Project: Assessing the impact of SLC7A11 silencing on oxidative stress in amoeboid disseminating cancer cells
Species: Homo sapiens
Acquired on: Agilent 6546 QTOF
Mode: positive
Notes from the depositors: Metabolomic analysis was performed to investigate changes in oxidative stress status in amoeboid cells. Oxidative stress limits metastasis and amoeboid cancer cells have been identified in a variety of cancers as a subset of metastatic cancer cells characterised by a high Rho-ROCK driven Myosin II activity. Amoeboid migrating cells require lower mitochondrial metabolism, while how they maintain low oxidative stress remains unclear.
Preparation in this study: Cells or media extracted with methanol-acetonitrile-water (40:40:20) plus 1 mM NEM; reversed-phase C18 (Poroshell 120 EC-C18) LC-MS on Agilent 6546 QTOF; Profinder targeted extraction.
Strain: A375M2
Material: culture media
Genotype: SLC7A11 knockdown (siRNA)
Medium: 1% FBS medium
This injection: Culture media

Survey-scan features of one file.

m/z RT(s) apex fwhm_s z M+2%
302.862 164 8.3e3 13 - -
317.843 164 8.2e3 7 - -
302.891 164 8.0e3 10 - -
320.851 164 7.8e3 8 - -
374.832 164 7.8e3 10 - -
243.858 164 7.2e3 6 - -
401.794 164 5.8e3 8 - -
280.858 164 5.7e3 11 - -
210.888 165 3.0e4 9 - -
366.843 165 2.4e4 13 - -
382.821 165 2.3e4 12 - -
275.866 165 2.0e4 9 - -
263.848 165 1.5e4 9 - -
336.816 165 1.2e4 10 - -
309.853 165 1.0e4 11 1 -
282.903 165 9.8e3 14 - -
154.914 165 8.6e3 6 - -
328.826 165 8.0e3 11 - -
158.882 165 7.2e3 9 - -
286.851 165 6.1e3 14 - -
268.876 165 5.8e3 11 - -
386.815 165 5.7e3 12 - -
320.838 166 1.5e4 13 - -
284.889 166 1.1e4 13 - -
385.816 166 8.9e3 11 2 -
416.810 166 6.5e3 7 - -
270.873 166 5.6e3 14 - -
202.899 167 2.8e4 11 2 -
267.877 167 2.5e4 12 2 -
450.795 167 1.7e4 11 1 23
186.921 167 9.3e3 10 - -
127.908 167 8.6e3 11 - -
393.805 167 8.2e3 11 2 -
580.753 167 8.0e3 11 - -
158.927 167 7.2e3 10 - -
111.009 167 6.7e3 13 - -
165.899 167 6.6e3 11 - -
377.828 167 5.7e3 12 - -
110.008 168 3.7e4 13 - -
218.909 168 2.5e4 11 - -
204.097 168 1.7e4 12 - -
194.910 168 1.0e4 11 - -
144.909 168 9.3e3 10 - -
112.921 168 7.6e3 12 - -
458.853 169 3.7e4 8 1 21
170.927 169 2.8e4 11 - -
474.830 169 2.6e4 8 - -
109.962 169 1.3e4 9 - -
572.832 169 1.0e4 8 1 -
564.774 169 1.0e4 9 1 35
203.898 169 7.3e3 11 - -
202.932 169 6.8e3 10 - -
112.006 169 6.7e3 12 - -
328.896 170 3.2e4 10 1 20
442.875 170 1.9e4 8 1 42
154.949 170 1.4e4 11 - -
324.867 170 1.3e4 13 2 -
588.810 170 1.1e4 12 - -
397.835 170 7.4e3 9 1 -
694.732 170 6.4e3 9 1 -
183.962 171 2.5e4 10 - -
184.959 171 2.3e4 9 1 -
389.846 171 7.3e3 10 - -
144.064 171 5.7e3 8 - -
367.843 171 5.4e3 13 - -
108.961 172 3.9e4 9 - -
124.939 172 3.2e4 10 1 -
138.972 172 2.1e4 9 - -
266.914 172 2.0e4 12 1 35
259.888 172 1.7e4 12 2 -
434.818 172 1.3e4 10 - -
283.893 172 1.1e4 12 - -
350.866 172 8.9e3 12 - -
186.086 172 8.5e3 11 - -
251.900 172 8.3e3 11 2 -
316.878 172 8.0e3 9 2 -
260.887 172 7.1e3 11 - -
254.896 172 5.9e3 14 - -
139.973 172 5.8e3 10 - -
317.877 172 5.8e3 8 - -
442.806 172 5.6e3 8 - -
110.959 173 1.4e4 9 - -
312.918 173 1.2e4 9 - -
158.900 173 1.2e4 13 - -
414.880 173 5.7e3 9 - -
299.038 174 2.5e4 3 - -
130.085 174 1.6e4 5 - -
185.058 174 1.3e4 4 - -
464.808 174 6.1e3 8 - -
220.873 175 3.9e4 4 - -
204.895 175 2.4e4 4 - -
334.852 175 2.0e4 3 1 19
176.883 175 1.6e4 3 - -
350.830 175 1.2e4 4 - -
160.906 175 1.0e4 4 - -
318.875 175 9.2e3 4 - -
170.944 175 7.6e3 9 - -
226.889 176 1.4e4 3 - -
136.921 176 1.0e4 4 - -
147.112 176 8.1e3 6 - -
288.860 176 6.5e3 6 - -
294.877 176 6.2e3 9 - -
306.850 177 3.6e4 4 - -
300.833 177 2.4e4 4 - -
368.820 177 2.2e4 4 - -
352.843 177 1.0e4 6 - -
378.830 178 5.4e3 4 - -
242.916 179 6.5e3 5 - -
221.123 180 1.4e4 5 - -
264.897 180 1.1e4 4 - -
286.879 180 1.0e4 4 - -
348.849 180 6.3e3 4 - -
226.950 181 2.5e4 4 - -
288.921 181 1.1e4 3 - -
604.251 181 8.0e3 6 - -
220.933 181 6.0e3 5 - -
158.963 181 5.7e3 4 - -
207.049 181 5.6e3 6 - -
164.929 182 1.7e4 5 - -
186.911 182 1.7e4 4 - -
216.922 182 1.1e4 3 - -
582.269 188 3.6e4 4 - -
219.082 190 3.9e4 4 1 -
280.091 190 2.1e4 5 1 -
200.040 190 7.7e3 5 - -
216.922 190 6.5e3 4 - -
283.068 191 3.1e4 4 1 -
359.090 191 9.3e3 3 - -
197.100 191 9.3e3 4 - -
207.013 191 8.2e3 4 - -
221.017 191 8.1e3 4 - -
164.028 192 3.3e4 4 - -
104.991 192 9.1e3 3 - -
261.087 193 2.0e4 5 1 -
175.118 193 1.4e4 6 1 -
214.005 193 7.6e3 20 - -
205.067 196 1.6e4 10 - -
271.963 197 5.4e3 9 - -
140.067 198 1.5e4 5 - -
256.819 199 9.8e3 18 - -
219.025 199 9.5e3 20 - -
254.822 199 7.8e3 8 - -
138.905 199 5.7e3 9 - -
191.039 201 2.8e4 10 1 -
685.278 202 1.0e4 6 1 11
169.057 202 5.9e3 14 - -
137.070 204 2.0e4 7 1 -
102.091 204 8.9e3 6 - -
103.038 204 8.9e3 8 - -
423.061 204 6.2e3 6 1 29
203.014 205 8.8e3 6 - -
113.029 206 4.0e4 9 1 5
265.110 206 1.7e4 8 1 -
126.036 206 1.3e4 9 - -
112.021 206 1.0e4 8 - -
224.083 206 6.3e3 9 - -
316.110 207 7.4e3 7 - -
129.065 207 6.6e3 5 - -
224.084 207 6.1e3 9 - -
164.028 208 8.0e3 17 - -
119.089 208 8.0e3 15 - -
164.929 208 7.4e3 20 - -
158.995 209 7.3e3 16 - -
136.047 210 3.5e4 6 - -
154.058 210 2.8e4 4 - -
160.034 210 9.6e3 5 - -
312.951 210 7.2e3 11 - -
170.032 210 6.1e3 4 - -
342.062 211 9.5e3 6 - -
138.052 211 8.1e3 6 - -
244.078 211 6.9e3 6 - -
320.081 211 6.2e3 6 - -
298.099 212 9.6e3 6 1 -
493.038 213 3.3e4 5 1 9
515.020 213 2.6e4 6 1 13
298.051 213 2.4e4 5 1 14
130.049 213 1.6e4 8 - -
352.061 213 1.0e4 5 1 -
357.248 213 1.0e4 6 1 -
572.979 213 8.3e3 4 - -
335.093 213 8.2e3 6 - -
465.042 213 7.1e3 5 - -
177.031 213 6.4e3 5 - -
585.113 214 1.9e4 4 1 34
172.107 214 8.1e3 4 - -
133.096 214 7.7e3 5 - -
543.130 214 7.6e3 4 1 -
123.054 215 2.5e4 5 - -
148.132 215 2.3e4 4 - -
189.072 215 1.1e4 4 - -
264.052 215 9.1e3 6 - -
114.091 215 6.2e3 7 - -
689.207 216 3.1e4 4 1 -
156.076 216 2.6e4 5 - -
171.075 216 2.2e4 4 - -
125.070 216 1.3e4 5 - -
123.078 216 1.0e4 4 - -
1175.363 216 9.5e3 4 1 -
102.054 216 6.9e3 9 - -
211.995 216 6.2e3 3 - -
277.087 216 5.9e3 7 - -
242.076 216 5.9e3 5 - -
188.073 216 5.8e3 4 - -
219.070 216 5.4e3 4 - -
150.077 217 3.7e4 5 - -
139.097 217 3.7e4 4 - -
352.159 217 3.0e4 5 - -
310.108 217 2.4e4 8 1 10
136.075 217 1.9e4 6 - -
132.065 217 1.6e4 4 - -
374.141 217 1.4e4 4 1 -
277.114 217 1.4e4 5 - -
127.122 217 1.3e4 5 - -
370.152 217 1.2e4 4 - -
155.080 217 1.2e4 8 - -
154.085 217 1.2e4 5 - -
197.089 217 1.1e4 4 - -
244.164 217 1.1e4 5 - -
249.120 217 1.0e4 5 - -
313.222 217 9.7e3 4 - -
128.070 217 9.2e3 6 - -
211.143 217 9.2e3 9 - -
1013.308 217 9.1e3 5 1 -
101.059 217 9.0e3 4 - -
138.091 217 8.6e3 8 - -
197.127 217 8.3e3 5 - -
368.064 217 7.7e3 9 - -
267.057 217 7.6e3 5 - -
203.138 217 7.6e3 4 - -
713.309 217 6.6e3 6 - -
173.127 217 6.4e3 4 - -
450.206 217 6.1e3 4 - -
171.112 217 6.1e3 7 - -
288.154 217 6.0e3 4 - -
371.227 217 5.8e3 4 - -
109.075 217 5.8e3 5 - -
851.259 217 5.7e3 5 - -
314.082 217 5.7e3 5 - -
150.054 218 3.8e4 5 - -
286.174 218 2.6e4 12 - -
100.075 218 2.6e4 5 - -
581.258 218 2.3e4 7 1 -
122.059 218 1.7e4 5 1 -
126.065 218 1.6e4 5 - -
280.125 218 1.3e4 8 - -
237.133 218 1.3e4 5 - -
156.101 218 1.2e4 7 - -
110.096 218 1.1e4 8 - -
288.201 218 1.0e4 5 - -
126.090 218 8.7e3 5 - -
490.168 218 8.3e3 8 - -
178.085 218 6.6e3 4 - -
874.388 218 6.3e3 6 1 -
308.157 218 6.0e3 4 - -
181.131 218 5.5e3 6 - -
213.122 218 5.4e3 7 - -
258.143 219 3.9e4 8 1 -
587.274 219 3.5e4 6 1 9
145.049 219 2.8e4 5 - -
143.081 219 1.8e4 8 1 -
902.390 219 1.5e4 6 1 -
147.112 219 1.3e4 9 - -
181.106 219 1.1e4 6 - -
302.107 219 1.1e4 12 - -
303.105 219 9.1e3 6 - -
434.211 219 8.6e3 7 - -
167.117 219 7.6e3 9 - -
236.138 219 6.8e3 7 - -
852.408 219 5.7e3 6 1 -
129.101 219 5.6e3 8 - -
113.059 219 5.6e3 7 - -
169.096 219 5.5e3 7 - -
126.054 220 3.4e4 8 1 -
241.117 220 2.8e4 7 1 -
199.070 220 1.9e4 7 1 -
102.091 220 1.8e4 7 - -
254.148 220 1.8e4 8 - -
565.290 220 1.7e4 6 1 -
667.214 220 1.7e4 6 1 42
603.240 220 1.7e4 7 1 -
880.406 220 1.7e4 5 1 -
227.138 220 1.2e4 8 - -
153.065 220 9.7e3 9 - -
304.185 220 8.7e3 7 - -
210.140 221 2.2e4 9 - -
245.148 221 1.8e4 8 - -
332.096 221 1.6e4 10 1 -
202.179 221 1.4e4 5 - -
427.184 221 1.4e4 8 1 -
374.081 221 1.1e4 11 - -
155.117 221 7.1e3 7 - -
725.172 221 6.8e3 7 - -
661.197 221 6.2e3 10 - -
142.085 222 1.4e4 6 1 -
449.165 222 1.3e4 8 1 -
191.075 222 5.9e3 11 - -
267.144 223 2.2e4 6 1 -
100.021 223 1.3e4 7 - -
235.995 223 1.2e4 7 - -
551.110 223 9.5e3 7 1 -
529.126 223 9.3e3 7 1 -
420.103 223 6.5e3 10 - -
494.107 223 6.3e3 7 - -
262.127 224 2.3e4 8 - -
146.026 224 1.4e4 7 - -
158.018 224 1.1e4 5 - -
192.031 224 6.9e3 8 - -
192.006 224 5.7e3 7 - -
132.076 224 5.6e3 12 - -
300.190 225 3.2e4 7 1 -
257.977 225 2.9e4 7 1 -
123.067 225 1.4e4 9 - -
200.973 225 1.2e4 8 - -
241.153 225 1.0e4 11 - -
239.105 225 8.7e3 18 - -
107.072 225 7.7e3 9 - -
164.929 225 5.9e3 18 - -
216.122 225 5.5e3 7 - -
137.046 225 5.4e3 11 - -
170.080 226 3.4e4 9 1 -
106.064 226 2.7e4 8 - -
302.118 226 7.0e3 14 - -
105.044 226 6.0e3 11 - -
132.986 228 3.4e4 9 - -
266.029 228 2.3e4 9 1 -
376.027 228 1.4e4 8 - -
261.087 228 8.7e3 10 - -
242.984 228 8.0e3 12 - -
219.025 229 4.0e4 10 - -
175.118 229 2.0e4 10 - -
191.039 229 1.1e4 18 - -
169.057 229 8.3e3 12 - -
389.112 229 6.0e3 7 - -
515.086 229 5.6e3 11 - -
212.973 230 2.9e4 11 1 -
405.090 230 1.8e4 10 1 -
244.048 230 1.4e4 10 - -
320.130 230 1.3e4 9 1 -
273.122 230 1.1e4 11 - -
205.067 230 9.8e3 9 - -
242.916 230 6.7e3 18 - -
156.032 231 3.9e4 15 - -
257.133 231 2.9e4 7 1 18
279.115 231 1.9e4 11 - -
142.017 231 9.2e3 14 - -
485.076 231 8.7e3 10 - -
156.041 231 7.7e3 10 - -
270.932 231 5.7e3 13 - -
434.152 232 3.0e4 8 1 7
390.189 232 2.7e4 7 1 -
140.067 232 2.1e4 10 - -
418.175 232 1.5e4 8 1 19
412.170 232 1.3e4 9 1 -
492.111 232 9.0e3 9 1 31
374.212 232 7.9e3 7 1 -
346.016 232 7.7e3 11 - -
301.109 232 7.5e3 9 - -
359.067 232 7.4e3 10 - -
280.117 232 7.0e3 8 - -
257.144 232 6.9e3 8 - -
428.135 232 5.7e3 9 - -
435.085 232 5.6e3 10 - -
353.051 233 1.3e4 12 1 46
324.035 233 8.8e3 9 - -
302.053 233 8.7e3 9 1 -
339.988 233 6.2e3 15 - -
216.053 234 1.2e4 18 - -
190.991 234 7.3e3 15 - -
276.074 234 6.9e3 17 - -
411.008 234 6.0e3 8 - -
238.035 235 7.2e3 19 - -
202.037 236 8.1e3 11 - -
922.004 236 5.4e3 18 1 -
136.047 238 5.4e3 24 - -
144.980 239 5.9e3 15 - -
265.021 240 6.2e3 16 - -
158.995 241 1.0e4 16 - -
376.027 243 7.3e3 8 - -
152.078 247 1.7e4 11 - -
582.270 247 1.1e4 7 1 -
669.290 248 2.2e4 6 1 9
600.280 248 1.6e4 7 1 -
614.295 248 1.3e4 8 - -
214.917 248 1.2e4 11 - -
118.920 248 6.9e3 13 - -
126.127 248 6.9e3 15 - -
711.310 248 6.0e3 6 - -
196.906 248 5.9e3 16 - -
128.985 250 3.7e4 3 - -
110.974 250 2.5e4 4 - -
100.990 250 1.9e4 3 - -
310.106 250 1.4e4 7 - -
218.939 250 1.1e4 17 - -
219.016 250 1.0e4 5 - -
332.096 250 1.0e4 8 - -
150.967 250 9.4e3 3 - -
325.087 250 6.8e3 6 - -
302.107 250 6.8e3 5 - -
100.021 250 5.9e3 3 - -
449.166 250 5.8e3 3 - -
